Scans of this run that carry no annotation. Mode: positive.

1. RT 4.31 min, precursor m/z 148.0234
56.0496 74
56.9649 35
58.0649 18
62.9291 24
64.9272 78
70.0648 49
91.0541 13
97.0074 100
99.0920 64
100.9485 33

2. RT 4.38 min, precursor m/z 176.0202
55.9343 12
56.9650 94
74.9311 20
91.0542 100
92.9007 20
97.0075 69
108.9586 25
115.0545 33
138.9915 18
146.9323 25

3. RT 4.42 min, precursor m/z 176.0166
56.9651 73
65.0388 17
74.9312 15
79.0542 12
91.0540 100
97.0075 71
108.9587 20
115.0537 46
138.9929 23
146.9332 30

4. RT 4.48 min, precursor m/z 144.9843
56.0497 24
56.9649 48
62.9291 100
64.9272 51
70.0652 31
97.0079 66
98.9500 40
99.0912 33
100.9485 17
138.9911 23

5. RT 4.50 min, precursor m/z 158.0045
55.9345 12
56.9651 7
72.9371 4
74.9307 6
90.9480 5
97.0076 100
108.9588 23
125.9610 8
126.9688 13

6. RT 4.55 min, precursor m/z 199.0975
55.9343 95
56.9647 37
81.0702 29
90.9481 27
91.0544 100
97.0079 87
108.9581 100
125.9609 54
126.9692 72
174.9852 50

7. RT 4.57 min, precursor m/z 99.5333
55.9344 44
56.9651 100
62.9902 25
72.9387 7
74.9749 7
77.9872 7
86.9937 18
92.9856 7
95.9979 11
97.0074 34

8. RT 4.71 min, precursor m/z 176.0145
56.9648 100
74.9312 31
91.0545 89
92.9008 26
97.0076 73
108.9576 20
115.0540 40
125.9831 16
138.9909 31
146.9323 45

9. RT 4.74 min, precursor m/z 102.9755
56.0493 7
56.9650 100
62.9897 11
88.0228 9
88.9789 13
92.9852 9
95.0206 11
97.0083 52
97.9834 9
99.0023 11

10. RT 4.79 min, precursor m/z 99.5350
55.9341 25
56.0489 5
56.9648 100
62.9903 23
64.9846 5
72.9361 6
77.9877 7
88.0225 8
90.9487 6
97.0077 24

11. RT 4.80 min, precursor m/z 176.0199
56.9650 81
65.0390 18
74.9306 21
91.0537 100
92.9007 23
97.0072 74
108.9581 26
115.0544 47
138.9918 27
146.9322 42

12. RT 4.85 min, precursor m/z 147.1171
56.0497 36
56.9648 30
58.0649 16
62.9292 100
64.9271 42
70.0650 30
97.0076 73
98.9501 31
99.0035 15
99.0912 33

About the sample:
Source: Psiadia dentata
Run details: material: leaves; method: MS/MS collision energy 40 eV, positive mode
Title: LC-MS/MS analysis of Psiadia dentata from Reunion Island
Tags: Psiadia, dentata, Reunion
